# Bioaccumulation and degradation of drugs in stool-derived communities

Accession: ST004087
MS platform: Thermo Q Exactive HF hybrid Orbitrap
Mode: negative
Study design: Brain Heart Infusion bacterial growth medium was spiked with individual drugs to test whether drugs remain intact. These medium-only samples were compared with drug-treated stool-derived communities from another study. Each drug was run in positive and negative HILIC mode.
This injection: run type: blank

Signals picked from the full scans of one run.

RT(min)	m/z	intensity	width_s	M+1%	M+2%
3.01	402.857	2.9e4	4	-	-
3.01	312.887	2.8e4	4	-	-
3.01	182.900	2.7e4	4	-	-
3.01	215.009	2.5e4	21	-	-
3.01	292.945	2.5e4	5	-	-
3.01	354.828	2.3e4	5	-	-
3.01	111.008	4.4e4	1	-	-
3.02	314.927	3.1e4	5	-	-
3.02	318.854	2.9e4	5	-	-
3.02	256.846	2.4e4	8	-	-
3.02	474.834	2.1e4	4	-	-
3.02	211.914	2.4e4	3	-	-
3.03	173.093	2.5e4	13	-	-
3.03	112.963	1.7e5	1	-	-
3.03	213.879	1.4e5	7	-	-
3.03	212.911	1.2e5	7	-	-
3.03	241.913	3.3e4	6	-	-
3.04	112.992	3.0e4	6	-	-
3.04	119.907	2.7e4	9	-	-
3.04	119.923	2.4e4	5	-	-
3.04	71.013	2.3e4	8	-	-
3.04	400.857	2.2e4	3	-	-
3.04	281.872	2.4e4	3	-	-
3.05	113.006	1.7e5	4	-	-
3.05	130.114	3.2e4	18	-	-
3.05	235.004	2.5e4	4	-	-
3.05	84.990	2.4e4	3	-	-
3.05	189.931	9.0e4	5	-	-
3.05	145.941	4.1e4	8	-	-
3.05	104.953	2.7e4	6	-	-
3.05	178.903	2.3e4	13	-	-
3.06	112.962	1.5e5	2	-	-
3.06	300.920	3.3e4	4	-	-
3.06	210.950	3.2e4	6	-	-
3.07	112.936	9.7e4	2	-	-
3.07	195.859	2.6e4	2	-	-
3.07	135.894	2.3e4	6	-	-
3.07	199.851	6.3e4	8	-	-
3.07	112.989	6.0e4	11	-	-
3.07	91.005	5.9e4	3	-	-
3.07	273.942	3.3e4	3	-	-
3.07	191.023	2.6e4	3	-	-
3.07	174.988	2.3e4	5	-	-
3.07	165.894	2.3e4	6	-	-
3.08	216.909	2.4e5	2	-	-
3.08	194.927	1.7e5	1	-	-
3.08	164.947	1.4e5	2	-	-
3.08	216.919	1.1e5	2	-	-
3.08	181.937	9.0e4	2	-	-
3.08	179.882	7.8e4	2	-	-
3.08	111.008	7.0e4	6	-	-
3.08	163.897	6.0e4	7	-	-
3.08	248.922	5.2e4	5	-	-
3.08	194.937	5.0e4	2	-	-
3.08	236.878	5.0e4	3	-	-
3.08	237.888	4.6e4	2	-	-
3.08	294.862	3.6e4	2	-	-
3.08	191.069	3.5e4	5	-	-
3.08	238.891	2.9e4	1	-	-
3.08	170.991	2.6e4	4	-	-
3.08	210.940	2.4e4	1	-	-
3.08	98.963	2.4e4	1	-	-
3.08	175.924	2.4e4	4	-	-
3.08	346.813	2.2e4	1	-	-
3.09	98.955	1.3e5	2	-	-
3.09	264.872	1.2e5	2	-	-
3.09	186.929	8.2e4	2	-	-
3.09	229.937	7.5e4	10	-	-
3.09	198.885	4.9e4	2	-	-
3.09	310.969	4.7e4	2	-	-
3.09	152.894	4.5e4	2	-	-
3.09	164.934	4.1e4	2	-	-
3.09	232.922	4.1e4	1	-	-
3.09	316.844	3.7e4	3	-	-
3.09	266.873	3.5e4	2	-	-
3.09	270.829	3.4e4	1	-	-
3.09	154.895	3.2e4	2	-	-
3.09	257.819	3.2e4	1	-	-
3.09	154.918	3.0e4	2	-	-
3.09	186.856	2.7e4	2	-	-
3.09	332.860	4.5e4	2	-	-
3.09	342.815	3.2e4	2	-	-
3.09	233.936	3.0e4	15	-	-
3.09	310.865	3.0e4	4	-	-
3.09	254.917	2.9e4	2	-	-
3.09	91.006	2.7e4	7	-	-
3.09	255.822	2.5e4	3	-	-
3.09	231.996	2.4e4	8	-	-
3.09	164.034	2.2e4	5	-	-
3.09	116.905	3.0e4	3	-	-
3.09	188.941	2.4e4	16	-	-
3.09	69.006	2.3e4	6	-	-
3.09	231.866	2.3e4	10	-	-
3.10	160.975	7.5e4	10	-	-
3.10	323.014	2.2e4	6	-	-
3.10	130.983	3.4e4	8	-	-
3.10	281.872	2.4e4	8	-	-
3.11	112.962	1.5e5	2	-	-
3.11	171.007	2.2e4	8	-	-
3.11	90.998	2.2e4	3	-	-
3.11	134.864	8.6e4	19	-	-
3.11	128.009	3.3e4	7	-	-
3.11	618.672	2.8e4	3	75	-
3.12	112.963	1.7e5	5	-	-
3.12	132.867	1.2e5	18	-	-
3.12	90.987	8.6e4	5	-	-
3.12	136.862	4.6e4	10	-	-
3.12	128.877	2.7e4	20	-	-
3.12	68.985	2.3e4	2	-	-
3.12	226.966	9.3e4	10	16	-
3.12	408.824	8.1e4	8	-	-
3.12	472.834	6.0e4	8	-	-
3.12	294.831	4.2e4	12	-	-
3.12	138.906	2.9e4	11	-	-
3.12	159.886	2.7e4	16	-	-
3.12	144.959	2.7e4	22	-	-
3.12	278.910	2.5e4	5	-	-
3.12	186.933	2.2e4	14	-	-
3.12	92.919	2.2e4	19	-	-
3.12	102.948	2.5e5	21	-	-
3.12	180.899	1.7e5	14	-	-
3.12	340.836	7.0e4	7	-	-
3.12	172.867	4.9e4	7	-	-
3.12	354.891	4.0e4	4	-	-
3.12	340.855	3.0e4	9	-	-
3.12	212.881	2.7e4	8	-	-
3.12	384.846	2.4e4	9	-	-
3.12	474.835	2.2e4	5	-	-
3.12	226.995	2.2e4	9	-	-
3.13	386.841	1.4e5	10	20	-
3.13	304.909	9.9e4	4	20	-
3.13	338.859	8.4e4	8	-	-
3.13	175.968	3.0e4	10	-	-
3.13	90.999	2.5e4	5	-	-
3.13	337.861	2.3e4	6	-	-
3.13	316.875	2.2e4	18	-	-
3.13	188.933	1.6e5	16	-	-
3.13	308.864	6.9e4	7	-	-
3.13	87.924	6.8e4	11	-	-
3.13	349.868	5.2e4	8	-	-
3.13	152.904	3.9e4	9	-	-
3.13	294.953	3.3e4	4	-	-
3.13	366.857	2.5e4	7	-	-
3.13	406.847	2.5e4	17	-	-
3.13	262.002	2.2e4	9	-	-
3.14	335.891	6.7e4	14	-	-
3.14	348.859	6.3e4	10	-	-
3.14	112.991	4.5e4	4	-	-
3.14	334.863	3.0e4	7	-	-
3.14	410.812	2.8e4	10	-	-
3.14	336.859	2.5e5	9	-	-
3.14	162.838	6.3e4	22	-	-
3.14	78.958	5.5e4	7	-	-
3.14	191.928	3.7e4	3	-	-
3.14	339.838	3.2e4	6	-	-
3.15	113.007	1.6e5	3	-	-
3.15	91.019	8.7e4	6	-	-
3.15	112.981	8.5e4	11	-	-
3.15	112.964	7.4e4	3	-	-
3.15	276.929	4.5e4	11	-	-
3.15	162.893	2.2e4	5	-	-
3.15	326.903	1.8e5	34	-	-
3.15	187.861	1.2e5	22	-	-
3.15	144.943	9.9e4	15	-	-
3.15	136.909	8.3e4	11	-	-
3.15	404.846	6.4e4	11	-	-
3.15	147.938	3.2e4	17	-	-
3.15	238.858	3.0e4	11	-	-
3.15	164.034	2.3e4	4	-	-
3.15	192.933	2.2e4	29	-	-
3.16	239.903	1.0e5	16	13	19
3.16	182.896	6.4e4	18	-	-
3.16	197.889	9.2e4	16	-	-
3.16	90.987	7.9e4	2	-	-
3.16	497.053	2.6e4	3	-	-
3.16	146.905	2.6e4	23	-	-
3.16	123.901	2.3e4	6	-	-
3.16	68.984	2.7e4	11	-	-
3.16	124.954	2.6e4	4	-	-
3.16	153.899	2.5e4	5	-	-
3.16	376.813	2.4e4	5	-	-
3.16	112.040	2.2e4	4	-	-
3.17	189.858	7.7e4	22	-	-
3.17	265.877	4.1e4	5	-	-
3.17	256.921	3.1e4	9	-	-
3.17	482.789	3.0e4	8	-	-
3.17	164.836	3.0e4	7	-	-
3.17	216.877	2.4e4	6	-	-
3.17	186.865	2.4e4	13	-	-
3.17	170.870	5.8e4	15	-	-
3.17	376.851	2.5e4	7	-	-
3.18	342.825	5.0e4	6	-	-
3.18	158.938	3.1e4	18	-	-
3.18	307.856	2.4e4	12	-	-
3.18	363.876	2.1e4	2	-	-
3.19	111.008	6.1e4	4	-	-
3.19	199.886	3.2e4	14	-	-
3.19	146.906	2.3e4	4	-	-
3.20	103.919	3.4e4	16	-	-
3.20	342.916	2.5e4	9	-	-
3.20	194.988	2.2e4	3	-	-
3.22	160.841	7.3e4	22	-	-
3.22	210.884	3.8e4	14	-	-
3.22	240.855	2.2e4	8	-	-
3.22	358.842	2.3e4	14	-	-
3.22	288.936	4.5e4	9	-	-
3.23	124.040	1.6e5	26	-	-
3.23	229.874	5.0e4	18	-	-
3.23	231.871	2.4e4	9	-	-
3.24	390.874	2.8e4	14	-	-
3.24	235.926	2.2e5	16	-	-
3.24	225.897	7.5e4	21	-	-
3.24	100.952	2.5e4	7	-	-
3.24	112.963	1.5e5	3	-	-
3.24	285.909	1.1e5	16	-	-
3.24	202.929	7.6e4	28	-	-
3.24	111.008	5.8e4	4	-	-
3.24	248.910	5.0e4	11	-	-
3.24	310.858	3.2e4	18	-	-
3.24	333.895	2.2e4	2	-	-
3.25	207.931	1.1e5	20	-	-
3.25	90.987	8.7e4	5	-	-
3.25	275.880	5.4e4	18	-	-
3.25	466.817	5.0e4	11	-	-
3.25	209.927	2.2e4	13	-	-
3.26	164.927	6.9e4	17	-	-
3.26	246.886	6.8e4	21	-	-
3.26	322.887	3.9e4	12	-	-
3.26	232.915	2.4e4	5	-	-
3.26	440.888	2.2e4	12	-	-
3.26	113.007	1.7e5	6	-	-
3.26	91.018	8.0e4	2	-	-
3.26	130.114	3.4e4	13	-	-
3.26	318.891	2.9e4	13	-	-
3.26	227.894	2.8e4	15	-	-
3.26	277.877	2.4e4	17	-	-
3.26	324.881	2.4e4	9	-	-
3.27	372.902	6.7e4	9	-	-
3.27	456.861	4.5e4	10	-	-
3.27	314.874	2.9e4	24	-	-
3.27	321.889	2.6e4	9	-	-
3.27	190.932	2.5e4	3	-	-
3.27	126.880	3.8e4	15	-	-
3.27	450.844	3.5e4	8	-	-
3.27	176.960	2.9e4	9	-	-
3.27	197.902	2.7e4	17	-	-
3.27	166.924	2.1e4	14	-	-
3.28	388.874	9.8e4	14	-	-
3.28	111.008	4.9e4	1	-	-
3.28	326.852	4.1e4	10	-	-
3.28	394.840	3.5e4	9	-	-
3.28	378.918	3.4e4	20	-	-
3.28	438.856	3.3e4	10	-	-
3.28	268.868	3.0e4	6	-	-
3.29	304.915	1.3e5	10	-	-
3.29	191.946	1.2e5	20	-	-
3.29	310.931	1.1e5	19	-	-
3.29	374.897	4.1e4	15	-	-
3.29	190.881	2.9e4	10	-	-
3.29	430.862	2.6e4	9	-	-
3.29	190.970	2.6e4	8	-	-
3.29	198.966	2.2e4	15	-	-
3.29	274.972	6.8e4	16	-	-
3.29	208.917	3.6e4	6	-	-
3.29	226.927	7.9e4	14	-	-
3.29	316.897	2.5e4	13	-	-
3.30	175.959	7.9e4	14	-	-
3.31	111.008	5.8e4	2	-	-
3.31	294.915	3.1e4	17	-	-
3.31	267.848	2.8e4	28	-	-
3.32	178.948	6.0e4	9	-	-
3.32	86.024	2.4e4	29	-	-
3.32	126.030	2.2e4	10	-	-
3.32	143.071	2.4e4	16	-	-
3.34	254.939	4.0e4	14	-	-
3.34	154.932	2.4e4	12	-	-
3.34	256.955	8.9e4	11	-	-
3.34	342.960	4.3e4	9	-	-
3.35	111.008	6.0e4	3	-	-
3.35	228.960	2.2e4	12	-	-
3.35	91.019	8.9e4	7	-	-
3.35	94.029	2.8e4	22	-	-
3.35	248.849	2.3e4	10	-	-
3.35	91.007	2.2e4	2	-	-
3.36	204.956	9.5e4	12	-	-
3.36	206.972	7.4e4	11	-	-
3.36	168.836	5.8e4	11	-	-
3.36	355.020	2.2e4	7	-	-
3.36	195.855	4.0e4	11	-	-
3.36	174.915	2.6e4	2	-	-
3.36	164.035	2.3e4	3	-	-
3.37	152.978	9.8e4	11	-	-
3.37	190.970	2.7e4	2	-	-
3.37	178.977	9.3e4	13	-	-
3.37	69.005	2.9e4	7	-	-
3.37	146.971	2.1e4	5	-	-
3.37	289.937	1.1e5	23	-	-
3.37	130.114	3.8e4	8	-	-
3.37	61.996	2.6e4	20	-	-
3.38	230.956	1.9e5	13	-	-
3.38	154.973	1.6e5	14	-	-
3.38	111.008	6.6e4	2	-	-
3.38	259.934	4.9e4	25	-	-
3.38	298.943	2.8e4	7	-	-
3.38	333.018	2.3e4	13	-	-
3.38	223.000	2.3e4	3	-	-
3.38	380.914	3.5e4	29	-	-
3.39	121.029	2.4e5	27	-	-
3.39	178.957	8.0e4	14	-	-
3.39	128.974	4.6e4	11	-	-
3.39	191.023	2.7e4	5	-	-
3.39	184.007	2.4e4	12	-	-
3.39	174.828	2.3e4	5	-	-
3.39	337.877	3.3e4	17	-	-
3.39	280.938	3.3e4	11	-	-
3.39	102.975	2.8e4	13	-	-
3.39	170.833	8.1e4	15	-	-
3.39	342.916	2.8e4	6	-	-
3.39	307.935	2.3e4	5	-	-
3.39	234.984	2.3e4	9	-	-
3.40	88.040	1.9e5	24	-	-
3.40	172.830	4.8e4	14	-	-
3.40	198.922	2.8e4	11	-	-
3.40	301.012	2.4e4	5	-	-
3.40	121.943	2.3e4	3	-	-
3.40	198.966	2.6e4	3	-	-
3.40	216.876	2.2e4	5	-	-
3.41	241.899	2.2e4	6	-	-
3.41	111.008	7.3e4	4	-	-
3.41	194.082	5.2e4	13	-	-
3.41	197.852	4.7e4	13	-	-
3.41	357.924	3.7e4	8	-	-
3.41	190.970	3.6e4	15	-	-
3.41	217.865	2.9e4	22	-	-
3.41	302.898	2.8e4	3	-	-
3.42	265.851	3.9e4	25	-	-
3.42	192.900	3.1e4	11	-	-
3.42	215.868	4.5e4	7	-	-
3.42	305.023	2.8e4	12	-	-
3.42	146.932	2.4e4	24	-	-
3.42	92.928	2.2e4	3	-	-
3.43	124.040	2.1e5	12	-	-
3.43	191.069	3.2e4	6	-	-
3.43	323.014	2.3e4	11	-	-
3.44	226.978	1.6e5	31	-	-
3.44	190.978	2.3e4	2	-	-
3.45	119.024	2.6e4	15	-	-
3.46	223.000	2.9e4	4	-	-
3.46	353.024	2.1e4	7	-	-
3.46	170.045	2.1e4	4	-	-
3.46	88.039	2.1e5	2	-	-
3.46	90.987	9.3e4	8	-	-
3.46	307.935	2.6e4	5	-	-
3.46	190.879	2.3e4	18	-	-
3.46	241.914	9.4e4	15	-	-
3.46	194.946	2.4e4	4	-	-
3.47	172.910	4.0e4	18	-	-
3.47	143.915	3.0e4	18	-	-
3.47	221.082	2.1e4	20	-	-
3.48	185.081	2.6e4	10	-	-
3.48	152.904	2.2e4	4	-	-
3.48	90.988	8.1e4	3	-	-
3.48	111.008	7.5e4	3	-	-
3.48	69.006	2.7e4	3	-	-
3.48	325.184	2.6e4	8	-	-
3.49	190.976	2.6e4	4	-	-
3.49	406.847	2.4e4	8	-	-
3.49	184.007	2.4e4	6	-	-
3.49	97.930	2.9e4	20	-	-
3.49	189.921	2.3e4	8	-	-
3.49	173.081	2.3e4	7	-	-
3.50	219.845	2.9e4	17	-	-
3.50	305.215	2.2e4	4	-	-
3.50	224.908	4.8e4	40	-	-
3.50	255.026	2.5e4	6	-	-
3.51	101.941	3.8e4	14	-	-
3.51	130.936	3.6e4	17	-	-
3.51	273.942	3.5e4	16	-	-
3.51	311.169	3.4e4	8	-	-
3.51	191.928	2.7e4	11	-	-
3.52	191.067	3.2e4	16	-	-
3.52	289.012	2.5e4	10	-	-
3.52	119.907	7.1e4	15	-	-
3.52	290.854	4.8e4	12	-	-
3.52	145.930	3.0e4	12	-	-
3.52	186.113	2.9e4	9	-	-
3.52	162.913	2.3e4	2	-	-
3.53	221.842	2.4e4	7	-	-
3.53	163.897	1.1e5	21	-	-
3.53	174.926	1.0e5	29	-	-
3.53	111.008	6.6e4	3	-	-
3.53	103.936	3.6e4	13	-	-
3.53	68.984	2.6e4	15	-	-
3.53	141.030	2.5e4	5	-	-
3.54	247.001	2.5e4	13	-	-
3.54	197.894	2.4e4	5	-	-
3.55	61.978	2.7e4	17	-	-
3.55	85.946	2.8e4	12	-	-
3.55	140.035	2.6e4	12	-	-
3.55	233.882	2.2e4	10	-	-
